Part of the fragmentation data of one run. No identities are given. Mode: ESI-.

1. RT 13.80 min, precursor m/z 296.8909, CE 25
m/z,Intensität %
92.9266,100
102.9550,51
85.9413,13
125.9772,13

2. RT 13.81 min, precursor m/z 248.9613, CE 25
m/z,Intensität %
112.9844,100

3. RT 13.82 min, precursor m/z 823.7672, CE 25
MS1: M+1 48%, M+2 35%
m/z,Intensität %
783.3019,100
363.7939,94
95.9157,84
262.3233,83
329.8354,83

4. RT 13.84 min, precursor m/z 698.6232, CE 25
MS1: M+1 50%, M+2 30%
m/z,Intensität %
97.4786,100
449.1908,91
81.8772,72
77.5731,72

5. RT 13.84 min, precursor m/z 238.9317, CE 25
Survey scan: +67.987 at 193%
m/z,Intensität %
102.9554,100
195.1382,10
112.9842,9
147.9001,6
96.8789,5
169.9691,5

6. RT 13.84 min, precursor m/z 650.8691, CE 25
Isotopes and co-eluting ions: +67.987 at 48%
m/z,Intensität %
242.9442,100
174.9556,75
310.9310,40
356.9124,26
601.8104,23
247.0699,19

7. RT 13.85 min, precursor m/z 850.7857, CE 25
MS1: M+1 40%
m/z,Intensität %
238.9303,100
306.9169,97
614.1347,86
253.8822,81
185.9983,78
559.7971,77
212.0905,77

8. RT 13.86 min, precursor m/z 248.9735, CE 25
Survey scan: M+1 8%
m/z,Intensität %
248.9731,100
112.9844,2

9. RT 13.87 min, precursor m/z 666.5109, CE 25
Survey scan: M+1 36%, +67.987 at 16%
m/z,Intensität %
241.2171,100
377.2120,48
152.9951,41
666.5087,29
78.9573,24
288.2935,21
395.2224,19
169.9646,13
353.4065,13

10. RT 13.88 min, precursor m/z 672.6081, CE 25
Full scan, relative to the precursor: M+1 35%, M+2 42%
m/z,Intensität %
97.4795,100
112.9839,41
99.3670,32
99.3475,24

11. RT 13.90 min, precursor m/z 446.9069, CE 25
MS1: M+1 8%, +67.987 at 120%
m/z,Intensität %
174.9555,100
242.9433,27
97.4812,13
87.3086,11
143.4361,10
173.7900,10
303.3997,10
97.4754,10
191.5522,10
77.8141,9

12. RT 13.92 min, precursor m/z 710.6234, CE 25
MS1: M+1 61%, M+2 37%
m/z,Intensität %
586.6710,100
493.8345,84
212.2489,79
491.3363,79
455.4036,77
199.1094,73

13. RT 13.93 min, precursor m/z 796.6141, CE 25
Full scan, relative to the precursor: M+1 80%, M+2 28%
m/z,Intensität %
115.9192,100
158.9743,66
766.8105,33
547.7980,32
424.7235,30
449.4551,29
548.7217,28
298.3582,27
108.0628,27
223.0945,26

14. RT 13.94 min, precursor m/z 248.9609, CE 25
m/z,Intensität %
112.9844,100

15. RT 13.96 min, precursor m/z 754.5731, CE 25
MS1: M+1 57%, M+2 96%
m/z,Intensität %
78.9175,100
553.2776,5
86.9793,5
188.0540,5
449.6732,4
466.4019,4
316.2590,4
582.1252,4
107.0162,4
176.0584,4
165.8042,4

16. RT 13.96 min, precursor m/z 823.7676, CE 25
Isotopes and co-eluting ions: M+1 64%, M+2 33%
m/z,Intensität %
783.5341,100
500.4716,96
344.0645,87
440.9112,85

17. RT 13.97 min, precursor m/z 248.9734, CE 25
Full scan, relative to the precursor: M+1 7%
m/z,Intensität %
248.9731,100
112.9843,2

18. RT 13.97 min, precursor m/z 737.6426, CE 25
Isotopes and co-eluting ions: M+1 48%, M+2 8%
m/z,Intensität %
97.4808,100
113.5948,26
124.0434,25
129.0359,23

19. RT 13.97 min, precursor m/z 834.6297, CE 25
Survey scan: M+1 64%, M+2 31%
m/z,Intensität %
115.9195,100
158.9746,85
100.9317,36
383.3665,10
592.8355,9
168.1577,9

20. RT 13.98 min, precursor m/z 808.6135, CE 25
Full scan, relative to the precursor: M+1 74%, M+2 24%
m/z,Intensität %
115.9195,100
158.9747,99
100.9322,39
422.3824,3
116.9267,3

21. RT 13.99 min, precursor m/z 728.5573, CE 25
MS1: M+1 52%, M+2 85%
m/z,Intensität %
78.9175,100
580.7951,3
580.7158,2
580.5792,2
86.0184,1
75.9251,1
94.1209,1

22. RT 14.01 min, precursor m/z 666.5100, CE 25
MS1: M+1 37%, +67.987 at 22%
m/z,Intensität %
241.2174,100
152.9950,41
377.2101,34
288.2929,25
666.5088,24
78.9570,21
395.2212,13
424.2845,10
120.8478,9
162.0656,8

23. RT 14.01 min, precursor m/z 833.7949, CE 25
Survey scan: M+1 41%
m/z,Intensität %
580.7553,100
98.9178,35
174.0444,31
126.0911,30
746.7592,30
433.1823,28
171.2070,27
787.5606,26
361.3840,26

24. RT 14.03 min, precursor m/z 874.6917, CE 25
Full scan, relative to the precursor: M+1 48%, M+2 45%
m/z,Intensität %
874.6807,100
116.9635,36
226.7477,36
165.9689,35
79.0998,30

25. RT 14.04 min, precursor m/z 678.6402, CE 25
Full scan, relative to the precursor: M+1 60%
m/z,Intensität %
678.6350,100
390.8805,57
464.0890,54
448.5146,47
323.2601,46
126.0615,43

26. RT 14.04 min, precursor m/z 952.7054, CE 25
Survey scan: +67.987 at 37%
m/z,Intensität %
112.9844,100
580.8670,10
206.9124,9
181.9245,8
518.6637,8
103.9775,7
206.8916,7

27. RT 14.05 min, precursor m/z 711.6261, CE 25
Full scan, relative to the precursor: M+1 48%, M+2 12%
m/z,Intensität %
448.0463,100
464.1292,85
263.8463,80
83.9215,77
432.3703,76
77.9952,71

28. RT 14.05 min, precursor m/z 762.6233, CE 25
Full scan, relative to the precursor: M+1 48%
m/z,Intensität %
112.9843,100
436.9182,2
293.9191,2
715.9794,2
78.9385,2
480.3106,2
256.8498,2
386.4444,2
492.2064,2

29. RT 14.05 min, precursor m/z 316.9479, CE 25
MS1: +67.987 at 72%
m/z,Intensität %
112.9844,100
180.9722,6
97.4805,5
97.4739,3
119.4057,1
208.1676,1
96.3312,1
187.3927,1

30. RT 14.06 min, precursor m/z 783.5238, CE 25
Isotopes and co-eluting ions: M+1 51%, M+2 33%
m/z,Intensität %
103.9191,100
783.5233,92
503.2855,55
149.9044,45
737.5195,40
175.9202,34
499.2891,29
738.5237,28
691.5082,27
386.1535,19
631.9785,16
597.7147,16
276.8773,16
573.5924,15

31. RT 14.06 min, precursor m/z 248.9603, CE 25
m/z,Intensität %
112.9844,100

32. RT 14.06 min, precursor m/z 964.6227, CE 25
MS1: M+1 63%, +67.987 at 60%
m/z,Intensität %
281.2483,100
828.6472,72
367.3578,36
564.4039,11
853.6580,8
233.0781,7
104.0935,6

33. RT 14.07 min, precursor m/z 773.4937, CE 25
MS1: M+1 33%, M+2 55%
m/z,Intensität %
773.4911,100
142.8750,72
125.8719,25
103.9184,19
433.7078,13

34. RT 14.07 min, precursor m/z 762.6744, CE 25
m/z,Intensität %
112.9843,100
580.7872,4
580.8724,2
444.8288,2
83.9869,2
529.3026,2
716.6796,2

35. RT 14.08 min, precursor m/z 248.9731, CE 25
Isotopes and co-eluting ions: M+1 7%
m/z,Intensität %
248.9731,100
112.9844,2

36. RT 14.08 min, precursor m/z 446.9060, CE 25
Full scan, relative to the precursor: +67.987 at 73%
m/z,Intensität %
174.9555,100
97.4770,41
242.9432,41
205.8173,11
161.4880,10
79.2316,9

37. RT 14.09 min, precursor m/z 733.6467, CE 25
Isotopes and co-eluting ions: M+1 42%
m/z,Intensität %
80.9149,100
84.0072,76
121.0915,46
151.9288,42

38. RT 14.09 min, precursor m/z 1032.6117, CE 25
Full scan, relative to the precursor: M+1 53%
m/z,Intensität %
281.2484,100
112.9845,79
828.6479,58
580.7823,42
367.3600,28
580.8640,21
525.8009,17
485.1687,16
829.7473,15

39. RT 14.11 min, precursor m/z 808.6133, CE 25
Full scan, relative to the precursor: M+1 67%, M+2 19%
m/z,Intensität %
115.9195,100
158.9746,87
100.9323,34
661.9550,3
112.9846,3
601.6658,2
550.4249,2
315.3028,2
211.8282,2
361.0197,2
157.1139,2
299.1692,2

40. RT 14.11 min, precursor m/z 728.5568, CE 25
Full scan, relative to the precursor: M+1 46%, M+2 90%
m/z,Intensität %
78.9174,100
580.1985,2
214.8887,2
647.5391,2
572.1350,1
102.0247,1
96.0440,1

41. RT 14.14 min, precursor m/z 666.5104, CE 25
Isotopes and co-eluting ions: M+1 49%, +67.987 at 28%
m/z,Intensität %
241.2161,100
152.9953,51
377.2098,35
288.2927,34
666.5086,22
395.2181,22
78.9569,17
654.5776,15
167.8962,14
516.0746,11
163.8135,10

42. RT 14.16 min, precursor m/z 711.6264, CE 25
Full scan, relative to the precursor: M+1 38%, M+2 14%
m/z,Intensität %
120.0696,100
473.9060,93
94.1233,85
141.0801,79

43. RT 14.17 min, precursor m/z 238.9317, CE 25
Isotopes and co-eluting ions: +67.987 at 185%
m/z,Intensität %
102.9555,100
112.9845,10
195.1379,8
206.8991,6
129.0512,4
234.9872,4
79.0939,4

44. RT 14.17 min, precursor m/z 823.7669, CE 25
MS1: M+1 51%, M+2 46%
m/z,Intensität %
97.4766,100
425.0908,26
418.7908,21
77.3794,20
224.1126,20
88.7377,20
89.2112,19
83.3888,17

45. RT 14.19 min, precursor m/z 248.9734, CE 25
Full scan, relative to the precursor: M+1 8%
m/z,Intensität %
248.9731,100
112.9844,2

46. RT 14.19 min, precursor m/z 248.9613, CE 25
m/z,Intensität %
112.9843,100

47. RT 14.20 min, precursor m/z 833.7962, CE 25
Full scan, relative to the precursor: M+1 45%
m/z,Intensität %
438.1224,100
149.0539,92
116.0795,90
172.8914,89

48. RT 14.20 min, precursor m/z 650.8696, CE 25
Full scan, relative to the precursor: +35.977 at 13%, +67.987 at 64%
m/z,Intensität %
242.9427,100
174.9557,79
310.9291,33
314.2779,25
400.9154,25
378.9182,22

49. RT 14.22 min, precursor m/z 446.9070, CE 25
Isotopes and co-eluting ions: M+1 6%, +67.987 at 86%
m/z,Intensität %
174.9551,100
242.9430,64
300.1982,12
102.0564,11
162.0928,10
111.1391,10

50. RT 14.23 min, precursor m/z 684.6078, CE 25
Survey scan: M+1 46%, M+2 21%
m/z,Intensität %
544.4572,100
179.0283,96
504.3170,96
635.4138,90
170.1834,78

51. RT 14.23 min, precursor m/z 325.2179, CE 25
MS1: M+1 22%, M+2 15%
m/z,Intensität %
325.2174,100
149.0962,9
279.8567,8

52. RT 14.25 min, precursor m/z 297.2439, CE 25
m/z,Intensität %
297.2434,100
92.9264,77
102.9549,39
292.9749,12
115.0812,12
130.9765,12
153.9718,11

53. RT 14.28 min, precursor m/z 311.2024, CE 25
m/z,Intensität %
311.1989,100
174.9554,90
149.0964,18
146.9605,14
117.0703,6

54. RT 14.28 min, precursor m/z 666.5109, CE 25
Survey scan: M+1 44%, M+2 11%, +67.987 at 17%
m/z,Intensität %
241.2168,100
152.9950,52
377.2112,35
288.2927,28
666.5056,24
523.6241,15
395.2171,14
291.6957,12
78.9572,11
291.7345,11

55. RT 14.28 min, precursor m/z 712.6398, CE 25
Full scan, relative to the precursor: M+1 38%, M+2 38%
m/z,Intensität %
579.3942,100
304.9140,95
566.1829,92
614.7830,90
157.8393,85
96.0027,79

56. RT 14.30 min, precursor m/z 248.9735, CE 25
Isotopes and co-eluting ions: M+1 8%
m/z,Intensität %
248.9732,100
112.9844,2

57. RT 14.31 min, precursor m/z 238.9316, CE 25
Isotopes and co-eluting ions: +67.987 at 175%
m/z,Intensität %
102.9555,100
112.9839,11
195.1387,10
161.9681,6
159.9362,5

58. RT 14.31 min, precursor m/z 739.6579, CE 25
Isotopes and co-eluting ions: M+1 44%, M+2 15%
m/z,Intensität %
116.8909,100
625.2054,89
156.0717,85
151.9803,71

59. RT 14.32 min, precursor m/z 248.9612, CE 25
m/z,Intensität %
112.9844,100

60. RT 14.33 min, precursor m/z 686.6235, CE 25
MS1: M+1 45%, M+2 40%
m/z,Intensität %
97.4792,100
661.6774,17
115.1023,16
303.7373,16
180.5135,15
93.5666,15
220.3201,14

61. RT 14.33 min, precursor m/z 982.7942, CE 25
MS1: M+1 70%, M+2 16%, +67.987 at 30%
m/z,Intensität %
255.2327,100
680.5485,23
536.5043,20
113.0225,18
836.7764,11
101.0223,10
862.0526,10
719.1111,9
237.2958,9
125.0832,9
807.7516,9
210.0868,8

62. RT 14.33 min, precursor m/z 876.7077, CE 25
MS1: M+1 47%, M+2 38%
m/z,Intensität %
781.2305,100
840.7147,84
400.4590,81
314.3106,74
105.8759,72
177.2286,70

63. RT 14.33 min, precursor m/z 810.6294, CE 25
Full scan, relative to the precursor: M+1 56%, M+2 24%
m/z,Intensität %
115.9194,100
158.9748,72
100.9324,47
514.7360,10
349.0527,8
601.4767,8
570.9293,7
574.4816,7
108.8873,7
95.8896,6

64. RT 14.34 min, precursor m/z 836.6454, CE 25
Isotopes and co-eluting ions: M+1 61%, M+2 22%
m/z,Intensität %
115.9190,100
158.9747,83
100.9320,47
87.9424,19
173.2025,18

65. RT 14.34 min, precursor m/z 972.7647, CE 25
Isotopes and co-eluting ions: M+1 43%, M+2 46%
m/z,Intensität %
607.8604,100
601.2094,99
493.7834,88
308.9952,86

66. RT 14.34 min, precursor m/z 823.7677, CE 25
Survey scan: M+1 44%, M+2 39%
m/z,Intensität %
580.7407,100
145.1894,30
801.8434,30
701.6973,28
206.9914,27
212.2443,27
158.9753,26
772.5813,26
376.2328,24
734.7985,24

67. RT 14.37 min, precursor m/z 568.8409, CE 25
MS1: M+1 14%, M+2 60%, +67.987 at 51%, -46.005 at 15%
m/z,Intensität %
92.9263,100
228.9031,63
97.4760,55
249.6304,54
163.1131,53
93.2028,50
90.7395,47

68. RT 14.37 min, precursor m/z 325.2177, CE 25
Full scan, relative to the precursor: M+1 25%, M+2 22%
m/z,Intensität %
325.2178,100
89.9099,7
279.8557,7
313.8931,7

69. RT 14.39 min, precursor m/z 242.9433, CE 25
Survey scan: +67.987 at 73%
m/z,Intensität %
174.9554,100
146.9602,29
225.1500,6
189.1801,4
175.7955,3

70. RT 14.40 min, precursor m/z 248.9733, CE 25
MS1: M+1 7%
m/z,Intensität %
248.9732,100
112.9844,2

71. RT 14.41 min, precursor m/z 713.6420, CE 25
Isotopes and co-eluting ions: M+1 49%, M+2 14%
m/z,Intensität %
498.5555,100
606.5300,98
685.5952,92
640.9338,90
418.3442,86
101.9335,85
199.0583,81

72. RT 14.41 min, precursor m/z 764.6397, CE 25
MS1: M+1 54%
m/z,Intensität %
112.9844,100
591.1292,8
345.2715,7
239.0156,7
406.2993,6

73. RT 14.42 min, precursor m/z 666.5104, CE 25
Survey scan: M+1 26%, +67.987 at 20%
m/z,Intensität %
241.2171,100
152.9951,64
377.2096,40
288.2906,34
78.9572,22
666.5028,19
247.0555,17
408.8774,16
209.1882,15
547.2175,14
394.1433,14
191.2440,13

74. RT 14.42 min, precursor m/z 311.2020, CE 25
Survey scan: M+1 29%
m/z,Intensität %
311.1996,100
174.9552,85
149.0965,15
146.9607,8
255.3041,5
114.0126,5
179.0390,4

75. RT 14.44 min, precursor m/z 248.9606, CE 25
m/z,Intensität %
112.9844,100

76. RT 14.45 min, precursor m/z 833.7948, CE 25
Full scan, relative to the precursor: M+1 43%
m/z,Intensität %
580.7714,100
580.6895,58
580.8477,54
811.3920,52
487.6519,50
697.7286,48
247.7568,42

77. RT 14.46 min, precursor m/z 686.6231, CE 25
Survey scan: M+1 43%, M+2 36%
m/z,Intensität %
97.4755,100
173.3806,35
317.0812,31
477.7021,30
285.8815,29
93.1688,27
90.3788,26
273.6327,26
83.2692,24

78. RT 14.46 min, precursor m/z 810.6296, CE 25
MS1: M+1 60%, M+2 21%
m/z,Intensität %
115.9195,100
158.9748,90
100.9318,31
248.0963,10

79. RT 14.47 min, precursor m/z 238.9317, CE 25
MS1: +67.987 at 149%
m/z,Intensität %
102.9555,100
195.1389,10
195.1755,5

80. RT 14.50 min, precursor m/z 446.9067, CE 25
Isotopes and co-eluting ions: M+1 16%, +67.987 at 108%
m/z,Intensität %
174.9553,100
242.9431,39
230.2917,14
290.8672,11
174.1535,10
98.8891,9

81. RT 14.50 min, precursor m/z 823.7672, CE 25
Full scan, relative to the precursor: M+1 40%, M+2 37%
m/z,Intensität %
158.9750,100
115.9194,75
133.8625,43
673.8491,43
706.2473,40
162.2125,35
360.0850,34
112.9842,31

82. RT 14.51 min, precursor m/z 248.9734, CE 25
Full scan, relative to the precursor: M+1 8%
m/z,Intensität %
248.9731,100
112.9843,2

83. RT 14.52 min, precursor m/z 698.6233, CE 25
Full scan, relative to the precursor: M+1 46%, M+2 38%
m/z,Intensität %
97.4758,100
435.0914,60
349.9970,53
508.5104,53
158.6408,48

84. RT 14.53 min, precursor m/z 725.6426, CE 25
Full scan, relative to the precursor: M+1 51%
m/z,Intensität %
97.4803,100
275.3283,25
225.9637,24
112.2496,24
78.6777,23
215.4916,22
81.5520,22
77.2333,20

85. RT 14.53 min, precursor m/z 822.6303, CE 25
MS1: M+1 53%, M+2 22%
m/z,Intensität %
115.9193,100
158.9749,80
100.9319,29
712.5383,16
600.1356,15
276.0193,14
146.9211,13
184.1249,12

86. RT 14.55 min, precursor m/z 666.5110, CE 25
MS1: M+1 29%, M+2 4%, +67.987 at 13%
m/z,Intensität %
241.2171,100
377.2101,45
152.9951,41
288.2920,38
395.2189,23
666.5097,22
222.8580,14
222.7664,13
261.7412,13
312.2181,12
142.0015,12
85.9601,11
194.1124,11

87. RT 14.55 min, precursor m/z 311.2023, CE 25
m/z,Intensität %
311.1996,100
174.9553,76
149.0967,19
146.9608,12
164.8670,6
260.9025,5

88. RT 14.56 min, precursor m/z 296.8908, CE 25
m/z,Intensität %
92.9266,100
102.9551,56
102.9486,12

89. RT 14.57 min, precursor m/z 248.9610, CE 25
m/z,Intensität %
112.9844,100

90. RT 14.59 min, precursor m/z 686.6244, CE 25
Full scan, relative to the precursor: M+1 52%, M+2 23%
m/z,Intensität %
580.5755,100
580.4871,87
185.7798,55
230.2926,47
631.7361,46

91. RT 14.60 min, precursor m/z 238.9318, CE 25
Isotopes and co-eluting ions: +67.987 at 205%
m/z,Intensität %
102.9555,100
112.9842,9
195.1385,9
111.8538,4

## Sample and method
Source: Homo sapiens
Instrument: Thermo Q Exactive Orbitrap
This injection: blank or medium control
Extract: methanol-chloroform lipid extraction
Strain: RCC4
Medium: DMEM with 10% fetal bovine serum
Material: renal cancer cells
Method: negative ion mode
Genotype: control shRNA (shNC)
Project: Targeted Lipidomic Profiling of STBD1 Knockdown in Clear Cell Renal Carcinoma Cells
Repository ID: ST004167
